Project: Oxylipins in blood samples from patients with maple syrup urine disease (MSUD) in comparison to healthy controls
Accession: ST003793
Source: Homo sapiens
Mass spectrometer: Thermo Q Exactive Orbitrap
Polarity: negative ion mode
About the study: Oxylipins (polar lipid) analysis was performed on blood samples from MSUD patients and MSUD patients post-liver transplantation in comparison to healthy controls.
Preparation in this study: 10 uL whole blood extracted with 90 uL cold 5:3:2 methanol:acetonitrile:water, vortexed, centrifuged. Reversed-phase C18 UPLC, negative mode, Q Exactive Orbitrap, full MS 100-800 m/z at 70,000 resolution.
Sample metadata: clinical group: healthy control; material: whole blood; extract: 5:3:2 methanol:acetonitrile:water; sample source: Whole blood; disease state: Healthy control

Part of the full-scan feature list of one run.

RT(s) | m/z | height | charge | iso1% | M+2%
293 | 552.295 | 1.6e5 | - | - | -
293 | 224.069 | 1.0e5 | - | - | -
293 | 409.237 | 6.0e4 | - | - | -
294 | 566.310 | 5.0e5 | 1 | 33 | -
294 | 121.028 | 3.6e5 | - | - | -
294 | 557.320 | 1.5e5 | 1 | 32 | -
294 | 584.356 | 1.2e5 | 1 | 36 | -
294 | 496.248 | 9.0e4 | 2 | 49 | -
294 | 588.308 | 8.5e4 | 1 | 45 | 43
294 | 200.939 | 8.0e4 | - | - | -
294 | 460.284 | 4.4e5 | 1 | 24 | -
294 | 239.165 | 2.6e5 | 1 | 15 | -
294 | 654.309 | 2.4e5 | 1 | 43 | -
294 | 369.301 | 8.6e4 | - | - | -
295 | 571.288 | 5.1e5 | 1 | 23 | 7
295 | 271.228 | 1.4e5 | - | - | -
295 | 580.326 | 7.3e4 | - | - | -
295 | 592.295 | 2.9e5 | 1 | 29 | -
295 | 612.260 | 1.9e5 | 1 | 43 | -
295 | 422.268 | 4.0e5 | 1 | 25 | -
295 | 573.340 | 2.6e5 | 1 | 18 | -
295 | 676.306 | 2.3e5 | 1 | 34 | -
295 | 598.290 | 1.0e5 | 1 | 33 | -
295 | 367.216 | 9.7e4 | - | - | -
295 | 415.321 | 7.6e4 | - | - | -
295 | 462.299 | 7.2e4 | 1 | 32 | -
295 | 662.402 | 6.8e4 | - | - | -
296 | 476.278 | 4.8e5 | 1 | 28 | -
296 | 670.290 | 1.5e5 | - | - | -
296 | 656.378 | 1.0e5 | 1 | 39 | -
296 | 536.300 | 9.7e4 | - | - | -
296 | 552.331 | 9.6e4 | 1 | 27 | -
296 | 632.395 | 8.6e4 | 1 | 49 | -
296 | 704.414 | 8.4e4 | - | - | -
296 | 299.259 | 4.3e5 | 1 | 19 | -
296 | 269.212 | 4.2e5 | 1 | 17 | -
296 | 319.228 | 1.6e5 | - | - | -
296 | 621.305 | 1.5e5 | 1 | 35 | -
296 | 341.270 | 1.4e5 | - | - | -
296 | 652.384 | 1.4e5 | - | - | -
296 | 698.425 | 1.1e5 | 1 | 41 | -
296 | 393.172 | 9.0e4 | - | - | -
297 | 434.268 | 2.5e5 | 1 | 24 | -
297 | 189.007 | 2.1e5 | - | - | -
297 | 570.284 | 2.0e5 | - | - | -
297 | 249.186 | 7.4e4 | - | - | -
297 | 650.404 | 5.2e5 | 1 | 33 | 6
297 | 546.283 | 3.8e5 | 1 | 27 | -
297 | 225.186 | 3.2e5 | 1 | 21 | -
297 | 424.284 | 1.7e5 | 1 | 30 | -
297 | 720.446 | 1.4e5 | 1 | 31 | -
297 | 706.430 | 1.2e5 | 1 | 48 | -
297 | 372.258 | 9.0e4 | - | - | -
298 | 281.248 | 2.4e5 | 1 | 22 | -
298 | 685.321 | 1.2e5 | - | - | -
298 | 664.384 | 9.8e4 | - | - | -
298 | 493.304 | 7.7e4 | - | - | -
298 | 596.298 | 6.5e4 | - | - | -
298 | 411.242 | 6.3e4 | - | - | -
298 | 768.448 | 6.0e4 | - | - | -
298 | 433.236 | 3.3e5 | 1 | 26 | -
298 | 594.341 | 3.0e5 | 1 | 28 | -
298 | 323.259 | 2.1e5 | 1 | 21 | -
298 | 616.362 | 1.9e5 | 1 | 33 | -
298 | 582.236 | 1.0e5 | 1 | 38 | -
298 | 161.885 | 7.9e4 | - | - | -
298 | 778.469 | 1.1e5 | 1 | 48 | -
298 | 593.330 | 8.5e4 | - | - | -
299 | 196.037 | 7.7e4 | - | - | -
299 | 510.236 | 7.2e4 | - | - | -
299 | 592.326 | 3.1e5 | - | - | -
299 | 588.254 | 2.2e5 | - | - | -
299 | 113.070 | 1.9e5 | - | - | -
299 | 552.204 | 1.7e5 | 1 | 35 | -
299 | 606.341 | 1.5e5 | 1 | 32 | -
299 | 669.297 | 1.1e5 | 1 | 31 | -
299 | 690.399 | 1.1e5 | - | - | -
299 | 680.325 | 8.3e4 | 1 | 56 | -
299 | 539.358 | 8.0e4 | - | - | -
299 | 203.940 | 7.7e4 | - | - | -
299 | 236.930 | 7.4e4 | - | - | -
299 | 141.588 | 6.1e4 | - | - | -
300 | 116.920 | 1.9e5 | - | - | -
300 | 204.940 | 1.7e5 | - | - | -
300 | 620.321 | 1.5e5 | 1 | 22 | -
300 | 618.311 | 1.4e5 | 1 | 42 | -
300 | 139.006 | 1.3e5 | - | - | -
300 | 201.940 | 1.3e5 | - | - | -
300 | 202.939 | 1.2e5 | - | - | -
300 | 702.321 | 1.2e5 | 1 | 40 | -
300 | 550.255 | 1.2e5 | - | - | -
300 | 638.276 | 8.8e4 | - | - | -
300 | 662.367 | 8.6e4 | 1 | 35 | -
300 | 172.889 | 6.4e4 | - | - | -
300 | 255.589 | 6.1e4 | - | - | -
300 | 682.430 | 2.6e5 | 1 | 41 | -
300 | 517.390 | 1.9e5 | 1 | 39 | -
300 | 610.373 | 1.7e5 | 1 | 30 | -
300 | 592.362 | 1.5e5 | 1 | 26 | -
300 | 476.278 | 1.4e5 | - | - | -
300 | 502.294 | 1.3e5 | - | - | -
300 | 568.326 | 9.9e4 | 1 | 36 | -
300 | 620.356 | 9.4e4 | 1 | 44 | -
300 | 660.388 | 7.3e4 | - | - | -
300 | 299.201 | 9.1e4 | - | - | -
300 | 489.359 | 6.4e4 | - | - | -
301 | 564.330 | 1.6e5 | 1 | 35 | -
301 | 690.435 | 1.6e5 | 1 | 36 | -
301 | 464.278 | 7.1e4 | - | - | -
301 | 176.887 | 6.7e4 | - | - | -
301 | 448.283 | 6.3e4 | - | - | -
301 | 480.311 | 3.8e5 | 1 | 27 | -
301 | 346.993 | 1.0e5 | - | - | -
301 | 483.252 | 8.2e4 | - | - | -
301 | 409.236 | 6.6e4 | - | - | -
301 | 666.399 | 3.8e5 | 1 | 39 | -
301 | 732.408 | 1.7e5 | 1 | 38 | -
301 | 383.292 | 9.6e4 | - | - | -
301 | 178.887 | 8.8e4 | - | - | -
301 | 545.277 | 7.3e4 | 2 | 57 | -
301 | 462.228 | 5.9e4 | - | - | -
302 | 492.219 | 4.1e5 | 2 | 51 | -
302 | 608.357 | 2.3e5 | 1 | 34 | -
302 | 403.195 | 1.7e5 | - | - | -
302 | 676.419 | 1.5e5 | 1 | 40 | -
302 | 485.212 | 1.5e5 | 2 | 39 | -
302 | 483.369 | 1.5e5 | - | - | -
302 | 518.250 | 1.4e5 | - | - | -
302 | 506.235 | 1.3e5 | 2 | 72 | -
302 | 636.316 | 1.0e5 | 1 | 28 | -
302 | 372.258 | 9.8e4 | - | - | -
302 | 173.030 | 9.8e4 | - | - | -
302 | 639.277 | 9.3e4 | 1 | 35 | -
302 | 529.730 | 8.6e4 | 2 | 84 | -
302 | 526.232 | 7.6e4 | 2 | 46 | -
302 | 598.307 | 6.4e4 | - | - | -
302 | 479.336 | 2.6e5 | 1 | 33 | -
302 | 299.259 | 1.7e5 | 1 | 23 | -
302 | 594.304 | 9.0e4 | - | - | -
303 | 596.297 | 4.6e5 | - | - | -
303 | 480.274 | 1.6e5 | 1 | 25 | -
303 | 584.356 | 1.1e5 | 1 | 34 | -
303 | 632.357 | 6.8e4 | - | - | -
304 | 131.914 | 8.7e4 | - | - | -
304 | 576.331 | 4.0e5 | 1 | 32 | -
304 | 669.326 | 2.7e5 | 1 | 35 | -
304 | 578.219 | 1.6e5 | 1 | 41 | -
304 | 536.253 | 7.5e4 | - | - | -
304 | 281.248 | 4.6e5 | 1 | 20 | -
304 | 614.269 | 2.5e5 | 1 | 32 | -
304 | 119.574 | 1.4e5 | - | - | -
304 | 634.372 | 1.4e5 | - | - | -
304 | 576.268 | 1.3e5 | 1 | 23 | -
304 | 608.252 | 1.3e5 | - | - | -
304 | 592.273 | 1.3e5 | 1 | 40 | -
304 | 540.296 | 9.9e4 | 1 | 34 | -
304 | 494.289 | 9.8e4 | - | - | -
304 | 602.347 | 8.5e4 | 1 | 34 | -
304 | 491.211 | 6.1e4 | - | - | -
305 | 497.167 | 8.8e4 | - | - | -
305 | 441.359 | 2.0e5 | 1 | 28 | -
305 | 536.299 | 1.5e5 | 1 | 31 | -
305 | 669.297 | 2.0e5 | 1 | 42 | -
305 | 594.378 | 1.8e5 | 1 | 30 | -
305 | 505.226 | 1.1e5 | 2 | 56 | -
305 | 457.353 | 9.1e4 | - | - | -
305 | 509.385 | 7.6e4 | - | - | -
305 | 504.310 | 6.7e4 | - | - | -
306 | 257.212 | 3.0e5 | 1 | 18 | -
306 | 514.307 | 1.4e5 | - | - | -
306 | 295.228 | 1.3e5 | 1 | 23 | -
306 | 319.264 | 6.4e4 | - | - | -
306 | 596.357 | 6.1e4 | - | - | -
306 | 564.345 | 5.2e5 | 1 | 37 | -
306 | 648.388 | 4.2e5 | 1 | 39 | -
306 | 464.314 | 2.7e5 | 1 | 29 | -
306 | 592.325 | 2.3e5 | 1 | 28 | -
306 | 470.206 | 8.2e4 | 2 | 47 | -
306 | 464.279 | 7.3e4 | - | - | -
306 | 740.472 | 7.0e4 | - | - | -
306 | 671.268 | 5.6e5 | 1 | 39 | 34
306 | 592.362 | 5.1e5 | 1 | 32 | -
306 | 789.339 | 2.9e5 | 1 | 40 | 12
306 | 465.358 | 1.6e5 | 1 | 32 | -
306 | 477.214 | 1.4e5 | 2 | 51 | -
306 | 636.316 | 1.0e5 | - | - | -
306 | 733.260 | 9.2e4 | 1 | 36 | -
306 | 795.274 | 8.2e4 | 1 | 66 | -
306 | 362.237 | 7.7e4 | - | - | -
306 | 519.406 | 6.6e4 | - | - | -
306 | 753.227 | 6.6e4 | - | - | -
307 | 255.196 | 5.8e5 | 1 | 15 | -
307 | 293.212 | 4.5e5 | 1 | 19 | -
307 | 431.317 | 2.5e5 | 1 | 30 | -
307 | 538.287 | 1.5e5 | 2 | 67 | -
307 | 573.303 | 8.7e4 | - | - | -
307 | 415.263 | 7.1e4 | - | - | -
307 | 638.404 | 6.1e4 | 1 | 47 | -
307 | 514.724 | 5.9e4 | - | - | -
307 | 544.266 | 2.2e5 | 1 | 27 | -
